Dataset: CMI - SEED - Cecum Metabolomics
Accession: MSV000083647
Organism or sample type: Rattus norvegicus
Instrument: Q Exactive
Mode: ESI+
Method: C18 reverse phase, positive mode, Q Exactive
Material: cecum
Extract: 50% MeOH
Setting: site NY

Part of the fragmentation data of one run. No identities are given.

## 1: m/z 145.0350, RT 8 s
strong (>30%): 122.019
medium (5-30%): 84.960 121.966 97.007

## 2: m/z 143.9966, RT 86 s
strong (>30%): 84.960 122.019 120.023
medium (5-30%): 102.970 97.008 121.966 120.981
weak (<5%): 102.013

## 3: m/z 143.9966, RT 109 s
strong (>30%): 84.960 122.019 120.023
medium (5-30%): 97.007 102.970 121.966
weak (<5%): 78.997

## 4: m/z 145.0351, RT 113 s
strong (>30%): 122.019
medium (5-30%): 84.960 121.966 97.007

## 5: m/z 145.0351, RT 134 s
strong (>30%): 122.019
medium (5-30%): 121.966 84.960 97.007

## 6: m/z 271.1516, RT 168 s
strong (>30%): 271.151
medium (5-30%): 228.064 86.096 220.122 72.081 175.118 120.097 56.011 106.964

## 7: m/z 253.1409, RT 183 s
strong (>30%): 253.140
medium (5-30%): 234.149 206.154 226.208
weak (<5%): 54.054

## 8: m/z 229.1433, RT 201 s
strong (>30%): 70.065
weak (<5%): 86.096

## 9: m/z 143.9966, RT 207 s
strong (>30%): 84.960 122.019 120.023 121.966
medium (5-30%): 97.007 102.970 102.013 78.997 62.929
weak (<5%): 79.018

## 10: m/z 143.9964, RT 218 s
strong (>30%): 122.019 84.960 120.023 121.966
medium (5-30%): 97.008 102.970 103.955 79.018
weak (<5%): 78.997 62.929

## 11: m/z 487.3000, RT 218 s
strong (>30%): 487.301
medium (5-30%): 70.065 175.783 324.286 86.097 171.834 186.962 96.127

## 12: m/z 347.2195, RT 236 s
strong (>30%): 347.220
medium (5-30%): 329.171 64.978 283.130 212.928 108.124
weak (<5%): 57.040

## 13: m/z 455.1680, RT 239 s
strong (>30%): 142.939 355.184 455.166
medium (5-30%): 217.081 62.982 64.978 437.159 337.177 335.218 382.318

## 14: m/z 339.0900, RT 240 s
strong (>30%): 90.977 271.102
medium (5-30%): 311.095 87.977 95.085 293.086
weak (<5%): 123.118

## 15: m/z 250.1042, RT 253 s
strong (>30%): 182.050 205.050
medium (5-30%): 69.070 187.039 194.049 162.044 205.030 100.047

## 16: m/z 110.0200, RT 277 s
strong (>30%): 87.004
medium (5-30%): 67.055 77.999 96.009
weak (<5%): 72.937

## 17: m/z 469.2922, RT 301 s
strong (>30%): 469.290
medium (5-30%): 429.257 230.241 329.008
weak (<5%): 165.990 131.050

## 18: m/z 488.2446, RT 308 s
strong (>30%): 447.219 429.209 411.198
medium (5-30%): 430.211 448.222 381.075 178.072 465.235 477.881 413.432

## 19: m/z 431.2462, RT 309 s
strong (>30%): 431.247
medium (5-30%): 413.236 56.960 143.184 265.139 52.919

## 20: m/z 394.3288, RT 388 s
strong (>30%): 394.328
medium (5-30%): 353.178
weak (<5%): 189.139 374.326

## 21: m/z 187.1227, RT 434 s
strong (>30%): 187.123
medium (5-30%): 88.021
weak (<5%): 122.964 84.959 75.050

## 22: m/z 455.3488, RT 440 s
strong (>30%): 455.354
medium (5-30%): 165.091
weak (<5%): 406.374 113.010 174.171

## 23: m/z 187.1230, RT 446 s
strong (>30%): 187.123
medium (5-30%): 88.022 122.965 164.985
weak (<5%): 132.113 81.048 135.960

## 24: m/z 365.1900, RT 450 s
strong (>30%): 301.145 319.157
medium (5-30%): 281.120 279.104 299.129 283.135 337.166 324.164

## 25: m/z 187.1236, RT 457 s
strong (>30%): 187.123
medium (5-30%): 88.022 83.086 122.964
weak (<5%): 155.079

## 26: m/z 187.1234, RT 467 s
strong (>30%): 187.122
medium (5-30%): 88.021 122.964 83.085
weak (<5%): 160.149

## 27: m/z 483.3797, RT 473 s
strong (>30%): 483.381
medium (5-30%): 331.261 348.154 332.262
weak (<5%): 126.827 125.056 66.012

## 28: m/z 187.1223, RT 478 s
strong (>30%): 187.123
medium (5-30%): 88.021 122.964 83.085
weak (<5%): 146.095 145.980

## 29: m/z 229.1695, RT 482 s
strong (>30%): 229.170
weak (<5%): 68.880

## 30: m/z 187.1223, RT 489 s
strong (>30%): 187.123
medium (5-30%): 88.022 122.964
weak (<5%): 83.086 145.980 104.055
